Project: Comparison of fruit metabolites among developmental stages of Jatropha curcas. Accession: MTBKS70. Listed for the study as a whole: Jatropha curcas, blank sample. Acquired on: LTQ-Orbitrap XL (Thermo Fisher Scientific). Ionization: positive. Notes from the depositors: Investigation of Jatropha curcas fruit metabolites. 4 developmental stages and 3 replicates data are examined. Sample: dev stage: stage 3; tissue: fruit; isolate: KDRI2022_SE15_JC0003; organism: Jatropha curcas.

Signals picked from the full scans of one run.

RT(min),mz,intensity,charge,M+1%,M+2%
21.82,783.068,1.7e5,1,36,-
21.82,1124.681,7.5e4,-,-,-
21.82,188.128,4.1e4,-,-,-
21.82,116.976,4.0e4,-,-,-
21.82,970.116,3.4e4,1,40,-
21.85,859.341,1.6e5,1,52,13
21.85,914.213,1.0e5,2,117,-
21.85,397.169,9.7e4,2,41,-
21.88,601.118,3.4e4,-,-,-
21.94,829.331,3.4e5,1,48,-
21.94,540.244,1.6e5,1,28,-
21.94,521.129,1.5e5,1,27,-
21.94,899.208,5.9e4,2,75,-
21.94,282.021,3.9e4,-,-,-
21.94,479.155,3.4e4,-,-,-
21.94,547.175,3.1e4,-,-,-
21.97,606.182,1.3e5,1,36,-
21.97,235.175,6.4e4,-,-,-
21.97,533.259,6.4e4,-,-,-
21.97,659.119,3.7e4,-,-,-
22.00,299.076,3.5e5,1,14,-
22.00,437.108,3.4e5,1,19,-
22.00,435.119,1.4e5,-,-,-
22.00,571.145,6.9e4,-,-,-
22.00,507.280,5.7e4,-,-,-
22.00,885.228,4.8e4,2,79,-
22.00,327.574,4.1e4,-,-,-
22.00,336.192,3.1e4,-,-,-
22.00,375.238,3.1e4,-,-,-
22.03,619.166,1.5e5,1,32,-
22.03,1373.232,8.5e4,1,101,38
22.03,287.149,5.6e4,-,-,-
22.06,963.108,1.1e5,1,52,-
22.06,483.045,9.2e4,-,-,-
22.06,502.564,6.4e4,2,56,-
22.08,965.084,1.8e5,1,52,28
22.08,490.040,1.1e5,2,48,-
22.08,506.048,6.6e4,2,47,-
22.08,510.553,6.0e4,2,38,-
22.08,518.539,5.4e4,2,46,-
